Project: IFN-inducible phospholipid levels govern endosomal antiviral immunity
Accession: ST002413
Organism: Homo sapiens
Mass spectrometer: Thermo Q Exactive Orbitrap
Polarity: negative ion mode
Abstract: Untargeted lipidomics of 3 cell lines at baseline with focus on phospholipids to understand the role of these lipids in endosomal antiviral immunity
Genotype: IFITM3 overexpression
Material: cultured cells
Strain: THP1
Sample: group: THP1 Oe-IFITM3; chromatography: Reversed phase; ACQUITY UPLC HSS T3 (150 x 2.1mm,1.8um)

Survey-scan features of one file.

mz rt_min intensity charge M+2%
497.3021 10.35 2.5e4 - -
631.4405 10.35 2.5e4 - -
426.2024 10.35 2.5e4 - -
449.2304 10.35 2.5e4 - -
201.9063 10.35 2.4e4 - -
462.2023 10.35 2.3e4 - -
562.2263 10.35 2.1e4 - -
423.1839 10.35 1.9e4 - -
501.2446 10.35 1.9e4 - -
799.4929 10.35 1.8e4 - -
453.2209 10.35 1.8e4 - -
940.4847 10.35 1.8e4 - -
174.8286 10.35 1.8e4 - -
561.4890 10.35 1.8e4 - -
515.2598 10.35 1.7e4 - -
316.8917 10.35 1.7e4 - -
575.2411 10.35 1.7e4 - -
435.1835 10.35 1.4e4 - -
527.2160 10.35 1.4e4 - -
444.2299 10.35 1.3e4 - -
528.2145 10.35 1.3e4 - -
324.1565 10.35 1.3e4 - -
162.9395 10.35 9.7e3 - -
244.9863 10.35 9.3e3 - -
717.4746 10.37 1.8e4 - -
235.9543 10.37 8.5e3 - -
314.1694 10.37 8.2e3 - -
560.3126 10.37 8.0e3 - -
905.5773 10.40 6.3e4 1 -
963.5268 10.40 1.6e4 - -
806.5938 10.40 9.2e3 - -
967.5025 10.40 8.8e3 - -
719.4906 10.42 3.0e4 - -
236.0969 10.42 1.0e4 - -
536.1684 10.44 1.1e4 - -
446.3589 10.44 1.0e4 - -
887.5699 10.44 1.0e4 - -
219.9780 10.44 1.0e4 - -
344.9806 10.44 9.7e3 - -
270.9760 10.44 7.1e3 - -
743.6012 10.47 4.3e4 1 -
383.3548 10.47 4.1e4 1 -
931.5953 10.47 3.5e4 - -
743.4908 10.47 3.2e4 1 -
833.6129 10.47 1.5e4 - -
397.1615 10.47 1.2e4 - -
208.9351 10.47 1.0e4 - -
299.1605 10.47 7.7e3 - -
176.0828 10.47 7.5e3 - -
491.3221 10.47 7.4e3 - -
155.0709 10.47 6.4e3 - -
492.1679 10.47 5.8e3 - -
519.3502 10.49 4.7e4 - -
821.5387 10.49 3.7e4 - -
151.0396 10.49 8.1e3 - -
160.0723 10.49 8.0e3 - -
511.1848 10.49 7.0e3 - -
745.5068 10.51 7.2e4 1 -
819.5071 10.51 1.8e4 - -
844.5745 10.51 1.4e4 - -
295.2654 10.51 1.0e4 - -
830.5589 10.51 7.8e3 - -
1167.7061 10.53 1.8e4 - -
176.8258 10.53 8.0e3 - -
215.1656 10.53 7.6e3 - -
269.1771 10.53 7.4e3 - -
239.0680 10.53 6.4e3 - -
492.3479 10.56 4.0e4 - -
231.9442 10.56 2.0e4 - -
425.1115 10.56 9.7e3 - -
291.0088 10.56 8.0e3 - -
638.1828 10.56 7.5e3 - -
358.9966 10.56 6.8e3 - -
158.9778 10.56 6.6e3 - -
769.5067 10.58 3.9e4 1 -
262.9773 10.58 1.5e4 - -
276.9928 10.58 1.1e4 - -
495.1414 10.58 1.1e4 - -
257.9258 10.58 9.3e3 - -
183.0047 10.58 8.2e3 - -
797.5383 10.60 1.0e5 1 -
907.5390 10.60 3.4e4 1 -
840.5430 10.60 1.7e4 - -
206.9448 10.60 1.7e4 - -
225.9269 10.60 1.6e4 - -
475.1771 10.60 1.5e4 - -
695.6423 10.60 1.3e4 - -
509.1551 10.60 7.8e3 - -
248.0809 10.60 7.6e3 - -
1479.9881 10.60 7.4e3 - -
295.1387 10.60 7.2e3 - -
571.3396 10.60 7.1e3 - -
869.5225 10.63 6.5e4 1 -
205.9622 10.63 1.4e4 - -
154.0869 10.63 1.3e4 - -
355.1598 10.63 1.2e4 - -
541.3079 10.63 1.0e4 - -
196.9944 10.63 1.0e4 - -
889.5864 10.63 8.3e3 - -
1465.9724 10.63 7.7e3 - -
371.1259 10.63 7.2e3 - -
250.1457 10.63 7.2e3 - -
711.6293 10.65 3.7e4 1 -
194.9887 10.65 1.9e4 - -
643.4187 10.65 1.3e4 - -
481.1257 10.65 1.3e4 - -
425.1828 10.65 1.2e4 - -
232.9253 10.65 1.2e4 - -
162.0193 10.65 1.1e4 - -
580.2138 10.65 1.0e4 - -
478.1517 10.65 8.1e3 - -
223.9352 10.65 7.5e3 - -
847.6304 10.65 6.7e3 - -
841.5271 10.67 9.7e4 1 -
335.2972 10.67 4.5e4 1 -
781.4915 10.67 2.0e4 - -
461.1616 10.67 1.3e4 - -
543.3617 10.70 6.8e4 1 -
816.5441 10.70 2.0e4 - -
176.9702 10.70 1.2e4 - -
481.2862 10.70 1.1e4 - -
942.5007 10.72 6.1e4 - -
939.5266 10.72 5.1e4 1 -
517.3712 10.72 3.6e4 - -
925.5102 10.72 3.6e4 1 -
708.6545 10.72 1.3e4 - -
298.2847 10.72 1.0e4 - -
866.5578 10.72 7.5e3 - -
578.2157 10.74 3.6e4 - -
892.4848 10.74 3.5e4 1 -
759.5222 10.74 3.2e4 1 -
889.5100 10.74 2.7e4 1 -
752.4899 10.74 2.6e4 - -
875.4958 10.74 2.3e4 - -
694.6390 10.74 2.1e4 - -
379.2817 10.74 1.7e4 - -
599.2526 10.74 1.2e4 - -
254.2217 10.74 1.0e4 - -
894.6578 10.74 1.0e4 - -
790.6005 10.74 8.0e3 - -
494.2141 10.74 7.2e3 - -
823.5539 10.77 2.0e4 1 -
394.1765 10.77 1.9e4 - -
832.5749 10.77 1.8e4 - -
818.5971 10.77 1.0e4 - -
744.5584 10.77 9.2e3 - -
786.5341 10.77 8.8e3 - -
230.9868 10.77 8.6e3 - -
296.2243 10.77 7.5e3 - -
918.5006 10.79 6.2e4 1 -
800.5548 10.79 3.4e4 1 -
475.3237 10.79 3.3e4 1 -
819.5623 10.79 1.7e4 - -
409.1477 10.79 8.8e3 - -
693.4768 10.81 7.2e4 1 -
915.5258 10.81 5.3e4 1 -
891.4812 10.81 1.9e4 - -
521.3295 10.81 9.0e3 - -
901.5103 10.84 4.0e4 1 -
845.5219 10.86 4.4e4 1 -
795.5058 10.86 2.6e4 - -
380.1610 10.86 1.4e4 - -
804.4677 10.86 9.7e3 - -
875.5333 10.88 7.5e4 1 -
941.4962 10.88 5.5e4 - -
461.3451 10.88 3.2e4 - -
799.5531 10.88 3.1e4 - -
1033.5295 10.88 2.9e4 - -
983.4647 10.88 2.5e4 - -
1053.4941 10.88 2.1e4 - -
1050.5167 10.88 1.8e4 - -
844.5754 10.88 1.6e4 - -
219.8757 10.88 1.6e4 - -
422.0817 10.88 1.1e4 - -
583.3004 10.88 1.0e4 - -
792.5421 10.88 9.8e3 - -
730.5061 10.88 9.8e3 - -
465.3237 10.91 1.9e4 - -
638.1829 10.91 1.1e4 - -
529.3913 10.93 3.2e4 - -
323.2969 10.93 2.2e4 - -
405.3055 10.93 2.1e4 - -
893.5585 10.93 2.0e4 - -
843.6550 10.93 1.3e4 - -
216.8542 10.93 1.2e4 - -
944.5160 10.95 6.4e4 - -
941.5416 10.95 5.9e4 1 -
927.5258 10.95 4.9e4 - -
714.5111 10.95 3.4e4 - -
830.4851 10.95 1.5e4 - -
766.5280 10.95 1.3e4 - -
897.5530 10.98 6.5e4 1 17
217.8786 10.98 4.9e4 - -
855.5396 10.98 2.7e4 - -
917.4974 10.98 2.2e4 - -
417.3240 10.98 1.1e4 - -
170.8330 11.00 9.3e4 - -
712.4955 11.00 8.2e4 - -
168.8360 11.00 5.9e4 - -
172.8299 11.00 5.2e4 - -
